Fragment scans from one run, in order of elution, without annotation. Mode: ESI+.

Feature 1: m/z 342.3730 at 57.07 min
mz,intensity
54.975,18
57.031,100
71.080,48
72.996,20
74.036,11
85.002,40
91.063,20
95.120,10
99.035,82
100.054,45
109.145,15
111.090,30
113.039,12
117.053,9
123.048,15
151.087,11
178.036,10
209.205,25
217.079,13
240.021,18
263.989,9
324.310,17

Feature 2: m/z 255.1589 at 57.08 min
mz,intensity
54.969,44
69.085,100
71.006,33
83.019,56
85.059,32
95.011,60
97.080,36
98.874,27
107.098,34
109.102,37
120.972,27
123.095,34
125.012,39
135.156,28
141.000,21
142.017,59
149.145,24
156.975,21
173.134,23
195.204,35
219.064,25
237.149,36

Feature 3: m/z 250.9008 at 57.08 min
mz,intensity
58.940,100
85.033,4
85.952,5
94.968,8
99.077,29
105.063,5
108.971,3
117.113,4
120.086,12
149.002,31
152.021,4
152.968,12
163.086,4
167.195,3
168.930,3
175.063,3
177.069,4
191.162,4
196.953,5
223.026,3
228.012,4
233.082,11

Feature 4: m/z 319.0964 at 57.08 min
mz,intensity
57.015,9
68.959,9
75.066,13
98.994,100
114.048,13
120.976,49
123.142,13
145.047,8
153.024,7
158.998,10
160.807,7
165.108,8
193.142,7
197.026,13
216.868,9
225.044,33
236.106,8
259.101,9
261.284,12
273.220,9
291.067,7
301.191,11

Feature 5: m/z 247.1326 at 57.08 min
mz,intensity
55.036,32
57.003,57
58.986,43
68.994,33
73.025,39
95.061,43
107.078,40
114.954,56
121.141,41
133.833,30
134.964,45
144.914,43
149.039,92
160.968,59
161.947,38
163.031,78
175.009,35
189.156,44
191.005,35
218.848,56
224.042,100
229.187,86

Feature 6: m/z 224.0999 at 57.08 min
mz,intensity
73.002,45
77.879,33
91.106,20
92.037,24
93.095,28
94.034,9
96.028,13
99.987,11
117.961,40
121.938,40
130.011,11
139.905,78
149.032,48
149.959,100
163.845,9
167.929,12
177.971,17
179.973,13
182.153,9
197.865,9
200.955,13
209.844,9

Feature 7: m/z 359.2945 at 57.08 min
mz,intensity
55.009,8
56.937,2
81.036,2
90.966,3
96.990,3
98.972,100
100.001,38
111.092,2
177.087,2
226.110,6
268.933,3
269.289,3
270.099,20

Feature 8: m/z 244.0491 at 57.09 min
mz,intensity
54.994,10
83.019,6
84.058,5
86.069,11
99.072,7
114.141,4
132.953,4
140.039,4
145.078,65
158.997,7
160.001,6
160.994,60
162.052,5
162.877,100
171.010,7
176.842,3
178.967,14
214.934,11
217.013,57
218.936,21
222.041,11
234.850,5

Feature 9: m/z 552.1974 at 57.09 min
mz,intensity
149.027,19
150.929,10
166.934,22
221.108,67
222.029,26
223.051,54
224.974,48
226.005,16
227.073,32
239.013,100
240.118,42
241.151,76
295.120,25
297.190,52
299.035,29
299.903,13
301.009,40
355.032,16
357.053,13
369.114,16
369.938,11
371.121,44

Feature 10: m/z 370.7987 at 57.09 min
mz,intensity
72.944,98
74.009,19
91.084,71
91.976,20
148.964,21
149.938,20
150.891,15
167.031,10
168.132,14
168.969,19
270.083,7
284.866,19
285.319,11
285.979,100
299.986,27
301.009,15
302.021,17
343.768,9
355.994,38
356.396,8
357.406,10
357.753,15

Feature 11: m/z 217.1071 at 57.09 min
mz,intensity
77.088,25
95.046,100
105.013,16
140.974,34
158.929,2
161.073,4
163.013,2
201.091,3
203.072,4

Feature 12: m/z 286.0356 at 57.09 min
mz,intensity
54.954,26
68.996,52
80.964,17
99.034,75
111.025,55
124.937,21
161.021,21
161.978,100
162.970,18
164.080,16
172.039,13
173.927,17
199.021,22
215.923,15
217.769,35
218.142,34
219.878,20
222.960,18
235.884,20
245.991,29
263.956,14
269.051,35

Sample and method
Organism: Homo sapiens
Instrument: Orbitrap Eclipse
Study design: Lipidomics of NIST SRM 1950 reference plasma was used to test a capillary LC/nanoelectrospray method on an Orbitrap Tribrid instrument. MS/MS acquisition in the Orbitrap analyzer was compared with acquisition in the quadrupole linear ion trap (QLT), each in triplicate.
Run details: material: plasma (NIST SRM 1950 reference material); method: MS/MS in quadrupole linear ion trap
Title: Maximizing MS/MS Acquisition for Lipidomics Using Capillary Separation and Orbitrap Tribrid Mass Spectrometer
